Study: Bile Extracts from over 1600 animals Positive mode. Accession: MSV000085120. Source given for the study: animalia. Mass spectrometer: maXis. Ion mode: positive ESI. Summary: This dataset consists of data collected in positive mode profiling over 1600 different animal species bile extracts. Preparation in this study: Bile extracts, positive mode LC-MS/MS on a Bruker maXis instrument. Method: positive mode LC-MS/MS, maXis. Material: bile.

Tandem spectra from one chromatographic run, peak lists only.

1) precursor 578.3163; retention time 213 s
[
1) 120.083:23
2) 148.078:10
3) 161.095:17
4) 166.089:28
5) 169.171:100
6) 170.171:15
7) 171.080:11
8) 181.132:9
9) 185.111:8
10) 189.088:25
11) 197.164:98
12) 198.175:23
13) 201.128:11
14) 225.160:93
15) 226.161:25
16) 227.146:10
17) 251.179:9
18) 253.118:29
19) 280.197:16
20) 295.013:8
21) 308.195:22
22) 314.139:8
23) 318.136:8
24) 319.151:8
25) 326.204:14
26) 395.221:19
27) 413.230:7
28) 461.241:10
]

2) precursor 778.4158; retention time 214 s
[
1) 125.073:8
2) 136.078:21
3) 159.096:10
4) 183.149:5
5) 185.167:30
6) 186.169:7
7) 213.161:38
8) 214.167:5
9) 233.130:9
10) 256.145:61
11) 257.151:10
12) 261.124:16
13) 268.135:5
14) 284.137:63
15) 285.142:8
16) 289.121:16
17) 290.119:6
18) 306.144:25
19) 307.151:5
20) 376.225:5
21) 385.185:25
22) 388.176:6
23) 403.196:100
24) 404.199:29
25) 405.209:4
26) 447.200:7
27) 566.261:27
28) 567.265:10
]

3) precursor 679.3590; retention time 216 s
[
1) 120.086:7
2) 159.094:13
3) 171.083:7
4) 175.080:9
5) 186.093:9
6) 187.100:8
7) 200.106:11
8) 201.117:8
9) 204.092:7
10) 213.071:7
11) 227.095:8
12) 229.107:9
13) 229.156:100
14) 230.160:13
15) 243.125:7
16) 245.117:14
17) 259.105:8
18) 263.129:12
19) 279.160:7
20) 282.136:11
21) 356.159:8
22) 374.174:11
23) 392.219:8
24) 406.233:9
25) 530.296:8
26) 558.292:10
27) 576.325:11
28) 622.028:61
]

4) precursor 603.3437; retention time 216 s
[
1) 120.083:9
2) 130.063:11
3) 136.077:10
4) 143.125:12
5) 159.095:100
6) 160.077:14
7) 160.102:19
8) 171.111:9
9) 175.077:9
10) 189.094:8
11) 197.130:28
12) 204.107:8
13) 209.095:8
14) 217.076:8
15) 219.120:9
16) 225.125:10
17) 229.108:12
18) 242.134:11
19) 243.167:9
20) 270.125:16
21) 272.175:18
22) 287.140:16
23) 288.134:17
24) 300.159:14
25) 316.088:8
26) 383.205:24
27) 384.191:9
28) 401.183:10
]

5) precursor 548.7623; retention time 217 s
[
1) 110.077:18
2) 120.085:25
3) 136.077:13
4) 161.070:8
5) 166.062:11
6) 189.125:12
7) 192.102:13
8) 201.121:10
9) 235.115:23
10) 237.124:100
11) 238.128:9
12) 243.133:8
13) 244.108:11
14) 245.132:7
15) 253.105:10
16) 257.143:9
17) 265.120:11
18) 272.104:15
19) 283.139:8
20) 285.142:12
21) 286.122:7
22) 364.175:12
23) 382.111:13
24) 383.181:10
25) 383.212:8
26) 400.166:10
27) 401.163:7
28) 497.208:17
]

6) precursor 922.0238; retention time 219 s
[
1) 120.085:61
2) 138.062:86
3) 197.134:59
4) 197.176:49
5) 199.115:51
6) 204.089:99
7) 219.106:50
8) 286.159:59
9) 288.149:69
10) 331.148:56
11) 341.188:100
12) 366.135:64
13) 377.215:96
14) 395.243:61
15) 413.247:61
16) 414.241:59
17) 429.177:58
18) 483.224:54
19) 508.193:56
20) 514.214:51
21) 533.245:69
22) 542.302:56
23) 581.241:52
24) 617.337:56
25) 678.962:78
26) 785.402:56
27) 789.960:70
28) 855.772:54
]

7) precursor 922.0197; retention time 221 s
[
1) 129.069:5
2) 147.077:7
3) 156.083:6
4) 171.112:8
5) 197.131:5
6) 197.156:6
7) 226.163:7
8) 231.024:5
9) 232.108:5
10) 389.166:8
11) 391.169:6
12) 395.183:5
13) 395.225:14
14) 396.210:5
15) 397.224:6
16) 407.154:5
17) 459.226:5
18) 460.192:6
19) 498.257:7
20) 508.237:5
21) 542.307:11
22) 572.203:5
23) 670.610:6
24) 677.949:5
25) 732.353:9
26) 803.386:5
27) 920.454:8
28) 922.019:100
]

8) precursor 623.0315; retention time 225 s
[
1) 125.994:4
2) 245.936:4
3) 269.936:3
4) 287.949:5
5) 289.943:8
6) 290.928:4
7) 291.939:4
8) 311.949:3
9) 329.959:4
10) 331.955:11
11) 333.952:3
12) 351.960:9
13) 353.957:5
14) 373.963:5
15) 391.977:4
16) 393.971:23
17) 413.976:14
18) 415.973:15
19) 455.989:19
20) 457.981:8
21) 475.993:25
22) 477.992:41
23) 478.986:6
24) 540.007:100
25) 541.009:13
26) 558.016:31
27) 559.023:4
28) 623.033:89
]

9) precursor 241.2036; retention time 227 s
[
1) 95.075:7
2) 95.089:8
3) 108.013:5
4) 108.099:6
5) 116.085:6
6) 121.100:10
7) 123.118:100
8) 126.019:15
9) 139.116:11
10) 140.145:25
11) 141.154:8
12) 146.107:5
13) 159.109:5
14) 165.116:5
15) 171.122:6
16) 179.185:6
17) 203.129:8
18) 205.126:5
]

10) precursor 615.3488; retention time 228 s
[
1) 120.084:13
2) 130.053:8
3) 136.080:8
4) 143.081:9
5) 144.084:12
6) 153.067:13
7) 159.094:100
8) 160.094:8
9) 170.063:8
10) 171.093:23
11) 199.094:8
12) 199.145:21
13) 203.141:13
14) 209.130:32
15) 215.100:9
16) 221.124:8
17) 227.138:33
18) 229.156:8
19) 272.128:8
20) 272.170:22
21) 300.133:9
22) 300.167:12
23) 301.164:7
24) 367.219:10
25) 395.210:12
26) 396.214:9
27) 413.209:12
28) 427.192:9
]

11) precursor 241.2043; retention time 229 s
[
1) 95.058:13
2) 95.089:9
3) 97.104:8
4) 111.089:7
5) 115.078:7
6) 119.084:6
7) 121.099:13
8) 123.095:19
9) 123.118:100
10) 124.113:20
11) 140.147:57
12) 158.161:11
13) 175.078:7
14) 203.138:16
15) 208.059:7
16) 213.163:11
]

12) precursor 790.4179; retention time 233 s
[
1) 125.079:8
2) 159.082:7
3) 159.115:10
4) 197.164:30
5) 212.135:7
6) 217.083:7
7) 225.162:48
8) 229.126:7
9) 237.109:7
10) 256.106:8
11) 256.143:64
12) 261.128:12
13) 263.138:10
14) 284.139:50
15) 285.131:11
16) 286.155:7
17) 306.133:28
18) 341.161:7
19) 355.209:7
20) 372.137:12
21) 385.190:17
22) 388.224:12
23) 403.197:100
24) 404.199:24
25) 566.224:10
26) 566.270:14
27) 567.262:13
28) 742.221:7
]
